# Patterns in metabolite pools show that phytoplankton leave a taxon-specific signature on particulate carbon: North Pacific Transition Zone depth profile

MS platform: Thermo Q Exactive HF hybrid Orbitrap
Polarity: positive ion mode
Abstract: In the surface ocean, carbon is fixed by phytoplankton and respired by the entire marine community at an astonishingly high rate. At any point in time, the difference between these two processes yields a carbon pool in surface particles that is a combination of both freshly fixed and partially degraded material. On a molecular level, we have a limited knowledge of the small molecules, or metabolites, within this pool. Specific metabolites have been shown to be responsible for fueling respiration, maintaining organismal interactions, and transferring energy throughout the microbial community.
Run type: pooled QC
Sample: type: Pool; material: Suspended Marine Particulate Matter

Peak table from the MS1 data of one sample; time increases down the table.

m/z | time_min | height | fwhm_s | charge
257.933 | 19.40 | 1.8e5 | 14 | -
115.059 | 19.40 | 9.4e4 | 8 | -
95.049 | 19.40 | 5.0e4 | 19 | -
156.139 | 19.40 | 3.4e4 | 33 | -
138.103 | 19.40 | 3.1e4 | 48 | -
327.001 | 19.45 | 3.8e4 | 76 | -
313.176 | 19.45 | 3.5e4 | 45 | -
110.009 | 19.46 | 7.4e4 | 254 | -
123.394 | 19.46 | 4.1e4 | 25 | -
96.056 | 19.46 | 3.6e4 | 21 | -
122.097 | 19.46 | 3.6e4 | 53 | -
181.052 | 19.48 | 7.7e4 | 198 | -
545.940 | 19.48 | 4.9e4 | 45 | -
274.959 | 19.48 | 3.4e4 | 13 | -
504.913 | 19.48 | 3.0e4 | 23 | -
115.060 | 19.49 | 6.0e4 | 17 | -
139.028 | 19.49 | 5.0e4 | 34 | -
74.033 | 19.49 | 4.0e4 | 27 | -
65.012 | 19.49 | 3.2e4 | 33 | -
156.991 | 19.49 | 3.1e4 | 21 | -
75.056 | 19.51 | 1.1e5 | 101 | -
98.061 | 19.51 | 3.7e4 | 63 | -
731.853 | 19.51 | 3.7e4 | 25 | -
150.103 | 19.51 | 3.2e4 | 38 | -
142.086 | 19.52 | 3.9e4 | 30 | -
501.949 | 19.55 | 3.5e4 | 10 | -
584.919 | 19.55 | 3.3e4 | 9 | -
156.983 | 19.55 | 3.1e4 | 10 | -
711.881 | 19.57 | 3.8e4 | 151 | -
130.123 | 19.57 | 3.7e4 | 131 | -
295.965 | 19.57 | 3.5e4 | 14 | -
139.075 | 19.58 | 4.2e4 | 17 | -
151.098 | 19.58 | 3.8e4 | 69 | -
496.917 | 19.58 | 3.8e4 | 113 | -
107.086 | 19.58 | 3.4e4 | 79 | -
206.078 | 19.58 | 3.3e4 | 16 | -
456.885 | 19.58 | 3.1e4 | 5 | -
138.103 | 19.58 | 3.1e4 | 15 | -
128.071 | 19.58 | 3.0e4 | 43 | -
239.128 | 19.60 | 3.4e4 | 16 | -
167.154 | 19.60 | 3.3e4 | 13 | -
480.940 | 19.61 | 4.3e4 | 105 | -
225.038 | 19.61 | 3.2e4 | 18 | -
167.050 | 19.63 | 5.5e4 | 11 | -
96.056 | 19.63 | 3.7e4 | 12 | -
73.077 | 19.66 | 3.2e4 | 18 | -
105.954 | 19.67 | 1.2e5 | 185 | -
128.019 | 19.67 | 4.2e4 | 135 | -
458.883 | 19.67 | 3.4e4 | 6 | -
171.102 | 19.69 | 3.2e4 | 14 | -
168.113 | 19.69 | 3.2e4 | 25 | -
126.091 | 19.69 | 3.1e4 | 18 | -
105.034 | 19.69 | 3.1e4 | 15 | -
169.122 | 19.69 | 3.1e4 | 11 | -
213.094 | 19.69 | 3.1e4 | 15 | -
115.059 | 19.72 | 1.1e5 | 5 | -
95.049 | 19.72 | 5.6e4 | 12 | -
123.394 | 19.72 | 4.3e4 | 56 | -
223.021 | 19.72 | 3.8e4 | 28 | -
733.852 | 19.72 | 3.7e4 | 63 | -
134.071 | 19.72 | 3.0e4 | 6 | -
76.076 | 19.73 | 4.4e4 | 91 | -
111.039 | 19.73 | 4.2e4 | 84 | -
154.044 | 19.75 | 3.4e4 | 9 | -
229.016 | 19.75 | 3.2e4 | 5 | -
183.032 | 19.76 | 6.0e4 | 25 | -
183.994 | 19.76 | 3.7e4 | 123 | -
142.098 | 19.76 | 3.3e4 | 10 | -
99.056 | 19.78 | 1.9e5 | 127 | -
126.077 | 19.79 | 3.6e4 | 39 | -
209.026 | 19.79 | 3.2e4 | 26 | -
95.049 | 19.82 | 4.5e4 | 8 | -
208.074 | 19.82 | 4.0e4 | 42 | -
84.045 | 19.84 | 3.3e4 | 45 | -
167.050 | 19.85 | 5.7e4 | 9 | -
227.515 | 19.85 | 3.9e4 | 10 | -
229.016 | 19.85 | 3.2e4 | 6 | -
228.123 | 19.85 | 3.2e4 | 11 | -
115.059 | 19.87 | 7.7e4 | 18 | -
172.133 | 19.90 | 5.7e4 | 276 | -
123.964 | 19.90 | 3.6e4 | 45 | -
147.113 | 19.90 | 3.1e4 | 11 | -
74.531 | 19.91 | 3.9e4 | 59 | -
227.519 | 19.93 | 4.2e4 | 35 | -
101.985 | 19.93 | 3.8e4 | 129 | -
277.199 | 19.93 | 3.3e4 | 54 | -
65.012 | 19.94 | 3.2e4 | 47 | -
628.909 | 19.96 | 4.8e4 | 29 | -
232.119 | 19.96 | 4.0e4 | 29 | -
282.973 | 19.96 | 3.7e4 | 10 | -
83.018 | 19.96 | 3.5e4 | 29 | -
167.107 | 19.96 | 3.3e4 | 30 | -
139.028 | 19.97 | 4.5e4 | 7 | -
267.977 | 19.99 | 4.1e4 | 80 | -
96.056 | 19.99 | 3.1e4 | 32 | -
95.049 | 20.00 | 4.6e4 | 11 | -
115.060 | 20.02 | 6.3e4 | 10 | -
651.882 | 20.02 | 3.3e4 | 19 | -
141.091 | 20.02 | 3.3e4 | 6 | -
604.895 | 20.03 | 3.6e4 | 20 | -
156.991 | 20.08 | 3.2e4 | 16 | -
167.154 | 20.08 | 3.1e4 | 60 | -
136.076 | 20.08 | 3.1e4 | 27 | -
144.102 | 20.11 | 3.4e4 | 308 | -
95.049 | 20.12 | 5.4e4 | 10 | -
164.178 | 20.12 | 3.2e4 | 9 | -
211.097 | 20.14 | 3.4e4 | 118 | -
140.997 | 20.14 | 3.2e4 | 24 | -
123.112 | 20.15 | 3.5e4 | 7 | -
123.964 | 20.15 | 3.4e4 | 6 | -
213.094 | 20.15 | 3.0e4 | 21 | -
817.822 | 20.17 | 4.0e4 | 122 | -
399.911 | 20.17 | 3.9e4 | 16 | -
113.060 | 20.17 | 3.2e4 | 40 | -
115.060 | 20.18 | 6.4e4 | 8 | -
142.086 | 20.18 | 4.3e4 | 85 | -
156.038 | 20.18 | 3.9e4 | 51 | -
458.971 | 20.18 | 3.2e4 | 8 | -
189.114 | 20.18 | 3.1e4 | 17 | -
142.048 | 20.20 | 6.3e4 | 212 | -
249.185 | 20.20 | 4.0e4 | 234 | -
456.885 | 20.20 | 3.6e4 | 32 | -
223.116 | 20.20 | 3.3e4 | 5 | -
187.999 | 20.20 | 3.3e4 | 48 | -
481.941 | 20.20 | 3.2e4 | 8 | -
190.050 | 20.20 | 3.1e4 | 8 | -
114.055 | 20.20 | 3.0e4 | 13 | -
119.036 | 20.20 | 3.0e4 | 9 | -
74.033 | 20.21 | 3.5e4 | 74 | -
350.017 | 20.23 | 5.8e4 | 15 | -
169.122 | 20.23 | 3.3e4 | 99 | -
229.016 | 20.23 | 3.2e4 | 39 | -
327.001 | 20.24 | 3.1e4 | 36 | -
138.103 | 20.24 | 3.0e4 | 17 | -
139.028 | 20.26 | 4.9e4 | 42 | -
227.516 | 20.26 | 4.3e4 | 26 | -
713.878 | 20.27 | 3.1e4 | 17 | -
167.050 | 20.30 | 5.0e4 | 9 | -
95.049 | 20.32 | 4.4e4 | 14 | -
413.997 | 20.32 | 4.0e4 | 34 | -
154.005 | 20.32 | 3.2e4 | 24 | -
126.091 | 20.32 | 3.1e4 | 17 | -
232.119 | 20.33 | 3.7e4 | 15 | -
156.139 | 20.33 | 3.0e4 | 27 | -
230.140 | 20.35 | 3.7e4 | 93 | -
272.010 | 20.35 | 3.4e4 | 31 | -
193.066 | 20.36 | 4.3e4 | 17 | -
86.097 | 20.38 | 3.9e4 | 57 | -
151.098 | 20.38 | 3.8e4 | 33 | -
710.879 | 20.39 | 4.8e4 | 42 | -
152.128 | 20.39 | 3.6e4 | 67 | -
181.122 | 20.39 | 3.3e4 | 20 | -
128.071 | 20.39 | 3.3e4 | 55 | -
115.061 | 20.41 | 7.0e4 | 18 | -
183.032 | 20.41 | 6.0e4 | 28 | -
123.112 | 20.41 | 3.8e4 | 29 | -
116.118 | 20.41 | 3.4e4 | 12 | -
60.064 | 20.43 | 5.2e4 | 41 | -
156.983 | 20.43 | 3.4e4 | 42 | -
456.959 | 20.44 | 3.8e4 | 100 | -
97.065 | 20.44 | 3.6e4 | 72 | -
163.098 | 20.44 | 3.5e4 | 42 | -
119.036 | 20.44 | 3.1e4 | 6 | -
99.092 | 20.44 | 3.0e4 | 13 | -
95.049 | 20.45 | 5.2e4 | 12 | -
604.895 | 20.45 | 3.9e4 | 20 | -
225.038 | 20.45 | 3.2e4 | 10 | -
247.167 | 20.45 | 3.1e4 | 44 | -
115.095 | 20.49 | 4.6e4 | 296 | -
187.144 | 20.49 | 4.2e4 | 31 | -
227.519 | 20.49 | 4.1e4 | 22 | -
96.056 | 20.49 | 3.3e4 | 32 | -
603.893 | 20.55 | 4.9e4 | 10 | -
128.107 | 20.56 | 3.5e4 | 23 | -
195.121 | 20.58 | 4.1e4 | 61 | -
185.096 | 20.58 | 3.4e4 | 8 | -
326.844 | 20.58 | 3.1e4 | 24 | -
109.101 | 20.59 | 4.7e4 | 48 | -
528.354 | 20.61 | 3.9e4 | 22 | -
96.081 | 20.61 | 3.4e4 | 8 | -
295.965 | 20.61 | 3.0e4 | 17 | -
523.896 | 20.62 | 3.7e4 | 17 | -
209.026 | 20.64 | 4.2e4 | 105 | -
71.061 | 20.64 | 3.6e4 | 33 | -
170.118 | 20.65 | 3.2e4 | 7 | -
733.852 | 20.68 | 4.1e4 | 24 | -
289.984 | 20.70 | 4.4e4 | 33 | -
272.010 | 20.70 | 3.6e4 | 24 | -
119.036 | 20.71 | 3.6e4 | 10 | -
187.999 | 20.71 | 3.6e4 | 59 | -
167.107 | 20.71 | 3.6e4 | 60 | -
223.021 | 20.71 | 3.4e4 | 57 | -
183.032 | 20.73 | 5.7e4 | 13 | -
95.049 | 20.73 | 4.6e4 | 8 | -
279.890 | 20.73 | 3.7e4 | 46 | -
137.071 | 20.73 | 3.4e4 | 80 | -
113.060 | 20.73 | 3.0e4 | 11 | -
257.150 | 20.76 | 3.6e4 | 128 | -
107.086 | 20.76 | 3.5e4 | 33 | -
95.049 | 20.77 | 3.7e4 | 4 | -
147.931 | 20.80 | 3.5e4 | 14 | -
277.199 | 20.82 | 3.1e4 | 18 | -
134.118 | 20.83 | 3.0e4 | 9 | -
98.060 | 20.85 | 3.3e4 | 32 | -
164.611 | 20.86 | 5.4e4 | 23 | -
163.526 | 20.86 | 4.9e4 | 16 | -
123.394 | 20.86 | 4.3e4 | 40 | -
195.121 | 20.86 | 3.8e4 | 24 | -
150.112 | 20.86 | 3.2e4 | 17 | -
208.074 | 20.88 | 4.0e4 | 37 | -
232.119 | 20.88 | 3.5e4 | 23 | -
149.931 | 20.88 | 3.2e4 | 49 | -
354.940 | 20.88 | 3.1e4 | 14 | -
165.009 | 20.88 | 3.1e4 | 5 | -
140.997 | 20.88 | 3.0e4 | 19 | -
95.049 | 20.91 | 5.2e4 | 6 | -
207.124 | 20.92 | 3.9e4 | 38 | -
223.021 | 20.94 | 3.3e4 | 12 | -
279.890 | 20.94 | 3.0e4 | 8 | -
110.009 | 20.95 | 8.2e4 | 112 | -
139.028 | 20.95 | 4.5e4 | 10 | -
138.091 | 20.95 | 3.8e4 | 37 | -
153.091 | 20.95 | 3.5e4 | 78 | -
153.102 | 20.97 | 3.0e4 | 17 | -
713.879 | 20.98 | 3.7e4 | 21 | -
201.001 | 20.98 | 3.7e4 | 19 | -
154.098 | 20.98 | 3.4e4 | 69 | -
167.050 | 21.00 | 6.5e4 | 14 | -
203.007 | 21.00 | 4.3e4 | 63 | -
582.920 | 21.00 | 4.2e4 | 14 | -
117.102 | 21.00 | 3.4e4 | 24 | -
604.895 | 21.00 | 3.3e4 | 62 | -
179.997 | 21.00 | 3.2e4 | 32 | -
102.022 | 21.01 | 1.3e5 | 100 | -
141.091 | 21.01 | 3.3e4 | 15 | -
206.078 | 21.01 | 3.2e4 | 33 | -
225.038 | 21.03 | 3.9e4 | 17 | -
605.893 | 21.03 | 3.6e4 | 54 | -
122.097 | 21.03 | 3.4e4 | 101 | -
135.066 | 21.03 | 3.3e4 | 39 | -
313.176 | 21.03 | 3.1e4 | 13 | -
228.019 | 21.04 | 5.0e4 | 65 | -
227.517 | 21.04 | 4.6e4 | 58 | -
201.044 | 21.04 | 4.0e4 | 100 | -
211.097 | 21.04 | 3.8e4 | 41 | -
266.223 | 21.04 | 3.5e4 | 73 | -
95.049 | 21.06 | 5.5e4 | 13 | -
111.039 | 21.06 | 4.1e4 | 64 | -
97.001 | 21.06 | 3.7e4 | 71 | -
104.082 | 21.07 | 6.4e4 | 42 | -
98.995 | 21.09 | 3.5e4 | 79 | -
123.113 | 21.09 | 3.2e4 | 5 | -
115.060 | 21.12 | 6.8e4 | 5 | -
74.531 | 21.12 | 4.5e4 | 24 | -
399.969 | 21.12 | 4.5e4 | 70 | -
225.038 | 21.12 | 3.6e4 | 6 | -
536.166 | 21.12 | 3.1e4 | 7 | -
187.144 | 21.13 | 3.6e4 | 48 | -
130.123 | 21.13 | 3.5e4 | 23 | -
503.912 | 21.15 | 6.0e4 | 52 | -
273.996 | 21.15 | 3.8e4 | 89 | -
279.890 | 21.16 | 3.3e4 | 6 | -
413.997 | 21.16 | 3.3e4 | 12 | -
731.854 | 21.18 | 3.4e4 | 14 | -
183.994 | 21.19 | 4.0e4 | 93 | -
327.001 | 21.19 | 3.8e4 | 29 | -
119.069 | 21.19 | 3.5e4 | 150 | -
266.223 | 21.19 | 3.1e4 | 35 | -
223.021 | 21.19 | 3.0e4 | 15 | -
167.050 | 21.21 | 6.3e4 | 7 | -
370.991 | 21.21 | 4.8e4 | 86 | -
313.143 | 21.21 | 3.6e4 | 64 | -
86.072 | 21.21 | 3.1e4 | 33 | -
95.049 | 21.24 | 4.7e4 | 9 | -
139.028 | 21.24 | 4.5e4 | 7 | -
456.885 | 21.24 | 3.1e4 | 7 | -
455.962 | 21.25 | 3.9e4 | 83 | -
122.940 | 21.25 | 3.0e4 | 118 | -
417.980 | 21.27 | 3.2e4 | 8 | -
627.911 | 21.28 | 3.9e4 | 108 | -
126.077 | 21.28 | 3.1e4 | 10 | -
277.890 | 21.28 | 3.0e4 | 24 | -
399.969 | 21.30 | 3.2e4 | 7 | -
193.134 | 21.31 | 3.5e4 | 49 | -
272.009 | 21.31 | 3.4e4 | 55 | -
141.014 | 21.31 | 3.1e4 | 36 | -
104.107 | 21.33 | 3.5e4 | 138 | -
142.064 | 21.33 | 3.1e4 | 49 | -
149.014 | 21.33 | 3.1e4 | 14 | -
183.036 | 21.34 | 5.9e4 | 41 | -
95.049 | 21.34 | 5.3e4 | 13 | -
710.879 | 21.34 | 4.5e4 | 52 | -
141.001 | 21.34 | 4.1e4 | 87 | -
201.001 | 21.34 | 3.0e4 | 35 | -
115.060 | 21.36 | 4.5e4 | 10 | -
113.060 | 21.36 | 3.1e4 | 29 | -
65.012 | 21.37 | 3.9e4 | 87 | -
156.983 | 21.37 | 3.2e4 | 45 | -
229.016 | 21.39 | 3.4e4 | 61 | -
504.913 | 21.40 | 4.2e4 | 17 | -
327.001 | 21.40 | 3.9e4 | 25 | -
396.005 | 21.40 | 3.7e4 | 52 | -
354.940 | 21.40 | 3.6e4 | 25 | -
193.066 | 21.40 | 3.5e4 | 26 | -
244.024 | 21.40 | 3.5e4 | 31 | -
152.071 | 21.42 | 3.2e4 | 20 | -
195.121 | 21.43 | 3.7e4 | 41 | -
647.884 | 21.45 | 7.5e4 | 176 | -
815.822 | 21.45 | 3.1e4 | 8 | -
282.973 | 21.46 | 4.4e4 | 48 | -
156.038 | 21.46 | 3.7e4 | 33 | -
413.997 | 21.46 | 3.6e4 | 33 | -
456.959 | 21.46 | 3.6e4 | 20 | -
201.021 | 21.46 | 3.2e4 | 14 | -
74.033 | 21.46 | 3.0e4 | 21 | -
733.852 | 21.48 | 5.4e4 | 19 | -
95.086 | 21.48 | 5.2e4 | 17 | -
149.117 | 21.48 | 3.6e4 | 11 | -
156.991 | 21.48 | 3.2e4 | 18 | -
180.160 | 21.49 | 3.5e4 | 13 | -
648.885 | 21.51 | 5.8e4 | 92 | -
713.879 | 21.51 | 3.3e4 | 15 | -
183.994 | 21.54 | 4.1e4 | 10 | -
179.997 | 21.54 | 3.1e4 | 9 | -
113.091 | 21.56 | 3.3e4 | 27 | -
480.940 | 21.56 | 3.1e4 | 5 | -
181.122 | 21.56 | 3.0e4 | 6 | -
167.107 | 21.57 | 4.4e4 | 34 | -
214.099 | 21.57 | 4.0e4 | 14 | -
115.059 | 21.59 | 8.5e4 | 24 | -
528.353 | 21.60 | 3.7e4 | 42 | -
123.112 | 21.60 | 3.2e4 | 14 | -
164.178 | 21.60 | 3.0e4 | 6 | -
458.971 | 21.62 | 3.5e4 | 14 | -
130.098 | 21.62 | 3.5e4 | 8 | -
139.028 | 21.65 | 5.2e4 | 17 | -
453.974 | 21.65 | 3.1e4 | 11 | -
74.531 | 21.66 | 4.0e4 | 24 | -
481.941 | 21.66 | 3.1e4 | 15 | -
95.049 | 21.68 | 5.5e4 | 16 | -
105.034 | 21.68 | 3.7e4 | 128 | -
183.032 | 21.69 | 5.9e4 | 18 | -
141.091 | 21.71 | 3.4e4 | 37 | -
330.965 | 21.71 | 3.4e4 | 10 | -
244.024 | 21.71 | 3.0e4 | 9 | -
115.060 | 21.72 | 6.4e4 | 12 | -
308.991 | 21.74 | 5.0e4 | 22 | -
127.076 | 21.74 | 3.1e4 | 9 | -
142.064 | 21.75 | 3.1e4 | 9 | -
128.107 | 21.75 | 3.0e4 | 8 | -
84.912 | 21.78 | 3.9e4 | 33 | -
149.014 | 21.78 | 3.0e4 | 16 | -
95.049 | 21.80 | 6.4e4 | 4 | -
528.353 | 21.80 | 3.9e4 | 14 | -
239.128 | 21.80 | 3.1e4 | 57 | -
326.844 | 21.81 | 3.3e4 | 34 | -
167.154 | 21.81 | 3.1e4 | 55 | -
169.046 | 21.84 | 1.2e5 | 268 | -
226.034 | 21.84 | 4.8e4 | 40 | -
170.118 | 21.84 | 3.2e4 | 8 | -
184.057 | 21.86 | 6.1e4 | 90 | -
168.050 | 21.86 | 4.2e4 | 69 | -
139.028 | 21.87 | 3.7e4 | 7 | -
214.099 | 21.89 | 4.5e4 | 9 | -
60.056 | 21.89 | 3.9e4 | 17 | -
225.038 | 21.89 | 3.9e4 | 38 | -
278.212 | 21.89 | 3.0e4 | 24 | -
122.969 | 21.92 | 5.1e4 | 7 | -
161.999 | 21.92 | 4.5e4 | 8 | -
354.940 | 21.92 | 4.4e4 | 14 | -
283.283 | 21.92 | 3.3e4 | 7 | -
199.181 | 21.92 | 3.0e4 | 6 | -
165.012 | 21.93 | 4.5e4 | 12 | -
123.112 | 21.93 | 4.0e4 | 7 | -
239.964 | 21.93 | 3.9e4 | 5 | -
164.177 | 21.93 | 3.4e4 | 7 | -
418.952 | 21.93 | 3.2e4 | 15 | -
669.866 | 21.95 | 3.4e4 | 11 | -
141.001 | 21.95 | 3.2e4 | 5 | -
230.140 | 21.95 | 3.2e4 | 19 | -
156.138 | 21.95 | 3.0e4 | 15 | -
